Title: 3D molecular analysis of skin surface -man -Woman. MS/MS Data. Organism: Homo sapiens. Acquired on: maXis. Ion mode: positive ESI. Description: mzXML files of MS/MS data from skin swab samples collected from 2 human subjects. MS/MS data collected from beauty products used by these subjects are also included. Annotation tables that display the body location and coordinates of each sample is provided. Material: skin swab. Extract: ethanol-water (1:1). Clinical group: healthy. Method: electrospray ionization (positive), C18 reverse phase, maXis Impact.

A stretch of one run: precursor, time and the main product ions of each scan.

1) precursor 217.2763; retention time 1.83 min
142.943|68
144.079|100
152.001|68
165.095|54
173.009|60
174.990|49
183.101|65
187.976|59
197.102|54
200.071|46

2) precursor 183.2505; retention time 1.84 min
97.970|81
100.057|31
132.076|20
141.958|100
142.957|22
143.958|32
155.103|26
159.972|28

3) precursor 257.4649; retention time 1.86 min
119.025|100
223.046|80
238.896|27

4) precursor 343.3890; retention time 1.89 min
140.065|100
164.988|57
172.868|46
225.012|52
250.963|60
269.119|32
282.900|41
284.294|34
309.203|46
339.089|36

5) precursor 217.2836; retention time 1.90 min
144.082|74
157.029|100
170.008|96
170.972|54
174.987|94
186.922|32
193.006|80
198.223|66
200.088|80

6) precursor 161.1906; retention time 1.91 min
96.084|17
113.964|30
118.940|30
121.968|27
140.947|32
141.955|100
142.962|31
144.955|7

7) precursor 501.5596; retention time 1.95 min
127.038|79
268.920|51
310.250|70
343.976|63
374.908|67
383.859|49
411.092|79
415.274|100
442.297|70
495.803|54

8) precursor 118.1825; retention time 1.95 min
91.155|100

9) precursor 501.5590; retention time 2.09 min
129.105|100
133.162|96
186.898|87
192.905|87
206.930|83
218.924|94
298.262|87
402.019|85
410.161|92
415.266|92

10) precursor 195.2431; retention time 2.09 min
136.080|68
137.052|45
138.068|73
152.982|63
154.007|100
154.081|12
175.004|97
176.014|72
178.023|63

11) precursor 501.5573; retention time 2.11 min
128.908|83
154.091|91
168.957|80
282.937|83
287.176|100
293.106|98
362.335|91
373.116|93
417.161|100
424.224|100

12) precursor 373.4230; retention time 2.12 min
153.088|75
205.017|74
218.136|81
239.094|58
241.184|85
255.119|58
316.746|64
318.054|100
327.202|79
371.193|92

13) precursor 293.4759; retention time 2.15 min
119.049|49
130.101|50
139.036|35
160.133|100
161.058|36
169.006|38
198.871|36
208.074|42
263.096|38
273.217|46

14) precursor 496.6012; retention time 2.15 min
184.934|90
185.078|100
210.087|83
263.091|93
299.118|90
317.116|90
357.067|87
376.053|90
405.124|93
453.545|82

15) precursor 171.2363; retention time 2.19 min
109.101|65
123.043|100
132.003|47
141.054|49
151.049|57
153.090|71
154.989|86

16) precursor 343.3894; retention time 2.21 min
103.038|25
106.035|24
153.053|35
178.115|31
185.083|33
193.054|35
255.042|37
266.047|26
310.124|29
327.205|100

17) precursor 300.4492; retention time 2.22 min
125.039|47
137.060|100
147.114|45
206.993|39
259.064|82
261.080|47
268.068|83
273.115|40
277.065|49
280.030|44

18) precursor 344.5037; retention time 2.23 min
95.022|40
128.128|36
132.967|37
139.039|35
153.051|51
154.062|59
185.078|100
192.002|35
228.132|37
327.200|58

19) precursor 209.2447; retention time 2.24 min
151.086|15
169.042|53
179.032|93
188.031|100

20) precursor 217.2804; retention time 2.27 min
114.093|50
153.023|50
154.989|39
174.058|100
200.132|69
200.828|47
215.082|78
215.248|44

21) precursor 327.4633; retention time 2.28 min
125.095|41
133.085|43
176.951|41
245.116|40
267.102|40
267.271|45
268.273|44
285.278|100
303.056|39
303.291|39

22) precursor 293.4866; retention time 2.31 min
90.128|41
140.102|45
160.134|100
161.022|51
161.133|47
193.158|44
216.060|48
228.155|42
249.078|54
291.231|45

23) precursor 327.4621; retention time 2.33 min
133.084|45
149.093|34
194.044|40
229.022|37
236.965|39
255.013|44
260.067|56
265.122|40
267.273|100
285.279|57

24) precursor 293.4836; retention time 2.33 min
78.901|41
127.047|30
160.130|100
182.090|40
183.138|39
197.084|34
204.976|32
247.160|37
248.093|31
255.099|38

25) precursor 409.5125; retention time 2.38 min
136.075|100
218.117|65
261.854|89
277.093|68
287.964|58
301.101|61
309.150|60
319.004|63
321.228|66
372.134|68

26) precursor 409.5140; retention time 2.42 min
217.064|79
224.984|75
225.166|89
244.114|80
318.092|100
349.962|67
370.448|85
381.216|69
389.122|74
391.272|64

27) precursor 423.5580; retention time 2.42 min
139.047|88
165.092|84
197.073|80
211.956|94
225.112|100
339.201|75
365.924|69
380.986|71
382.222|73
398.238|75

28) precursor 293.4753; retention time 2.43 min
111.047|22
123.040|28
124.051|23
160.132|100
161.139|34
163.005|23
184.057|29
229.088|28
237.112|25
253.110|30

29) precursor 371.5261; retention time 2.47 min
123.040|68
133.086|78
190.958|73
239.154|63
264.012|93
280.172|67
324.363|68
329.056|98
349.088|100
353.148|72

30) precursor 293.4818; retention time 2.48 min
140.105|60
160.133|100
172.076|31
190.999|25
203.109|35
216.224|25
235.109|24
249.999|25
273.217|48
284.974|24
